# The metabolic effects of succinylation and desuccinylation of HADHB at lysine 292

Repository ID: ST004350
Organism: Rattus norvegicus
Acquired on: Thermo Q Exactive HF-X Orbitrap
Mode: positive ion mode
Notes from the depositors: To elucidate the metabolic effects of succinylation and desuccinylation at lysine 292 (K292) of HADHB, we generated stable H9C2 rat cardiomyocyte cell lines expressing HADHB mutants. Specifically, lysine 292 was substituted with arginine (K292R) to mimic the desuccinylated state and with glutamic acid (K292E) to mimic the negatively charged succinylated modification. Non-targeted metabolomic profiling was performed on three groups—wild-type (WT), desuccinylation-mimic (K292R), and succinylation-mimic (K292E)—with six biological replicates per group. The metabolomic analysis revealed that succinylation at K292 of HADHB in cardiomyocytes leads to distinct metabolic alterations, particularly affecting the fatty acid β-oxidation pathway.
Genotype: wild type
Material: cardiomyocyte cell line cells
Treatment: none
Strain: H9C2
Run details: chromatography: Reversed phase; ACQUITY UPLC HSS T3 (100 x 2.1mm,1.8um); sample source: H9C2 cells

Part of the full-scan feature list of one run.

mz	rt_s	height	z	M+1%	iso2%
571.3032	149	1.8e6	-	-	-
327.1479	149	1.7e6	-	-	-
395.2083	149	1.4e6	-	-	-
423.7292	149	1.1e6	-	-	-
187.0961	149	7.9e5	-	-	-
313.1052	149	3.3e6	-	-	-
260.1514	149	1.4e6	-	-	-
255.0901	150	4.4e6	-	-	-
135.1020	150	9.5e5	-	-	-
275.1608	150	8.4e5	-	-	-
231.1212	150	7.8e5	-	-	-
288.1641	151	3.6e6	2	30	-
248.0954	151	2.7e6	-	-	-
336.6993	151	1.3e6	-	-	-
295.1705	151	8.8e5	-	-	-
132.0769	152	3.1e6	-	-	-
370.2315	152	1.5e6	3	65	-
217.1552	152	1.2e6	-	-	-
192.0511	152	9.5e5	-	-	-
682.1089	152	8.2e5	-	-	-
337.6896	152	1.2e6	-	-	-
416.2500	152	1.1e6	-	-	-
190.0894	152	9.6e5	-	-	-
295.1295	153	3.7e6	1	32	-
143.0337	153	2.5e6	-	-	-
143.1071	153	2.4e6	-	-	-
365.2096	153	2.2e6	2	39	-
338.1955	153	1.7e6	2	50	-
291.1457	153	1.2e6	-	-	-
254.1023	153	9.1e5	-	-	-
337.9460	154	2.3e6	-	-	-
407.2279	154	2.0e6	-	-	-
348.0698	154	1.5e6	-	-	-
299.6998	154	1.3e6	-	-	-
235.1078	154	8.3e5	-	-	-
234.9569	155	2.1e6	-	-	-
786.1679	155	1.3e6	1	43	-
201.1103	155	1.1e6	-	-	-
216.0609	155	1.1e6	-	-	-
129.0549	155	2.2e6	-	-	-
628.3995	155	1.6e6	-	-	-
518.9414	155	9.7e5	-	-	-
267.0431	156	3.6e6	1	14	-
539.3580	156	1.4e6	-	-	-
440.2861	156	1.4e6	-	-	-
206.1181	156	1.4e6	-	-	-
491.5862	156	9.2e5	-	-	-
373.9646	157	2.8e6	2	48	-
322.1761	157	1.9e6	-	-	-
83.0862	157	1.1e6	-	-	-
338.3420	157	8.9e5	-	-	-
354.4591	157	8.6e5	-	-	-
204.0688	158	1.6e6	-	-	-
374.2151	158	1.6e6	-	-	-
510.0507	158	1.4e6	-	-	-
354.2086	158	1.1e6	-	-	-
375.0186	158	8.7e5	-	-	-
504.2839	158	4.4e6	2	60	-
321.1311	158	2.7e6	-	-	-
400.1237	158	8.6e5	-	-	-
156.1385	158	8.1e5	-	-	-
226.0971	158	7.8e5	-	-	-
473.2493	159	1.2e6	-	-	-
80.9484	159	1.2e6	-	-	-
362.5121	159	8.9e5	-	-	-
305.6576	160	4.3e6	2	64	-
436.1449	160	1.6e6	-	-	-
121.0649	160	1.4e6	-	-	-
220.1003	160	9.9e5	-	-	-
231.1201	160	9.7e5	-	-	-
409.2300	161	1.7e6	-	-	-
119.0353	161	1.6e6	-	-	-
126.0333	161	9.1e5	-	-	-
136.9403	161	8.1e5	-	-	-
503.1050	161	7.9e5	-	-	-
89.5073	161	6.9e6	-	-	-
181.0837	161	3.0e6	-	-	-
137.0592	161	2.1e6	-	-	-
268.8257	161	1.8e6	3	54	-
320.0773	161	1.7e6	-	-	-
579.2934	161	1.1e6	-	-	-
310.1137	161	9.8e5	-	-	-
415.1763	161	9.0e5	-	-	-
346.1976	161	8.3e5	-	-	-
379.2168	162	7.4e6	3	58	-
246.1704	162	7.3e6	1	13	-
141.0913	162	4.5e6	-	-	-
361.2123	162	2.3e6	3	70	-
90.0918	162	1.8e6	-	-	-
218.0849	162	1.6e6	-	-	-
288.1235	162	1.5e6	-	-	-
610.1785	162	1.3e6	-	-	-
251.0472	162	9.6e5	-	-	-
314.0919	162	9.4e5	-	-	-
255.4447	162	8.3e5	-	-	-
297.0831	163	8.1e6	-	-	-
153.1390	163	3.3e6	-	-	-
469.9926	163	2.5e6	-	-	-
530.3095	163	1.8e6	3	80	-
417.5475	163	1.2e6	-	-	-
130.1227	163	1.1e6	-	-	-
279.4948	163	1.1e6	-	-	-
461.2374	163	9.2e5	-	-	-
520.1403	163	9.2e5	-	-	-
285.2046	163	8.0e5	-	-	-
623.1926	164	1.7e6	2	68	-
338.2065	164	1.6e6	-	-	-
231.6392	164	9.8e5	-	-	-
611.1829	164	9.5e5	-	-	-
426.0998	164	8.5e5	-	-	-
245.0997	164	8.4e5	-	-	-
221.1225	164	3.2e6	-	-	-
469.7430	164	3.1e6	2	62	-
623.4405	164	2.8e6	-	-	-
712.2165	164	2.3e6	-	-	-
376.1944	164	2.0e6	-	-	-
375.9943	164	1.5e6	-	-	-
148.1057	164	1.4e6	-	-	-
343.2162	164	1.2e6	-	-	-
333.6682	164	1.1e6	-	-	-
190.1075	164	1.0e6	-	-	-
121.1014	164	8.4e5	-	-	-
623.3168	165	2.4e6	-	-	-
338.4070	165	1.7e6	-	-	-
623.5673	165	1.5e6	-	-	-
712.0734	165	1.4e6	-	-	-
667.0898	165	1.2e6	-	-	-
392.7508	165	1.1e6	-	-	-
340.4646	165	9.9e5	-	-	-
245.1866	165	8.7e5	-	-	-
159.1129	165	8.0e5	-	-	-
157.1223	165	7.8e5	-	-	-
341.8069	166	5.5e6	-	-	-
426.5048	166	4.8e6	2	58	-
456.6450	166	4.3e6	-	-	-
773.3358	166	3.0e6	1	42	-
380.8709	166	3.0e6	-	-	-
311.5140	166	2.6e6	3	57	-
127.0868	166	2.4e6	-	-	-
457.0461	166	2.3e6	-	-	-
220.1180	166	1.9e6	-	-	-
325.6693	166	1.8e6	-	-	-
712.3593	166	1.7e6	-	-	-
266.1388	166	1.1e6	-	-	-
174.1128	166	1.1e6	-	-	-
135.1020	166	9.6e5	-	-	-
666.8411	166	9.6e5	-	-	-
341.6065	167	1.1e7	-	-	-
341.4044	167	9.7e6	-	-	-
456.8444	167	4.7e6	-	-	-
426.7556	167	4.5e6	-	-	-
641.7042	167	3.7e6	-	-	-
380.7039	167	2.1e6	3	93	-
476.8551	167	1.0e6	-	-	-
477.0566	167	1.0e6	-	-	-
381.2058	167	9.2e5	-	-	-
279.1863	167	8.4e5	-	-	-
641.5731	167	4.2e6	-	-	-
641.4508	167	4.0e6	2	58	-
641.8254	167	3.7e6	-	-	-
342.0072	167	2.1e6	-	-	-
732.9400	167	2.0e6	-	-	-
478.9132	167	1.9e6	-	-	-
641.3294	167	1.4e6	-	-	-
427.2576	167	1.1e6	-	-	-
479.0796	167	1.1e6	-	-	-
129.1024	168	1.0e7	-	-	-
619.1967	168	2.8e6	-	-	-
695.2143	168	2.8e6	-	-	-
733.0881	168	2.6e6	-	-	-
390.1943	168	1.8e6	2	55	-
156.1018	168	1.8e6	-	-	-
390.4474	168	1.6e6	-	-	-
158.0963	168	1.5e6	-	-	-
733.5141	168	1.3e6	-	-	-
574.6952	168	1.0e6	-	-	-
238.0275	168	8.6e5	-	-	-
827.9194	169	8.6e6	3	140	-
552.1749	169	4.6e6	-	-	-
827.7535	169	4.3e6	-	-	-
694.9310	169	3.3e6	-	-	-
733.3662	169	2.5e6	-	-	-
612.1886	169	2.0e6	-	-	-
829.0944	169	1.6e6	-	-	-
703.3617	169	1.2e6	-	-	-
710.9316	169	1.2e6	-	-	-
828.4285	170	1.0e7	-	-	-
431.7099	170	7.1e6	2	40	-
619.4406	170	4.9e6	-	-	-
828.7610	170	4.2e6	-	-	-
552.8424	170	3.8e6	-	-	-
365.1564	170	3.7e6	-	-	-
733.2269	170	2.8e6	-	-	-
618.9452	170	2.4e6	-	-	-
337.4365	170	2.3e6	-	-	-
615.9462	170	2.2e6	-	-	-
78.8801	170	1.7e6	-	-	-
78.8959	170	1.6e6	-	-	-
512.9639	170	1.5e6	-	-	-
614.0640	170	1.4e6	-	-	-
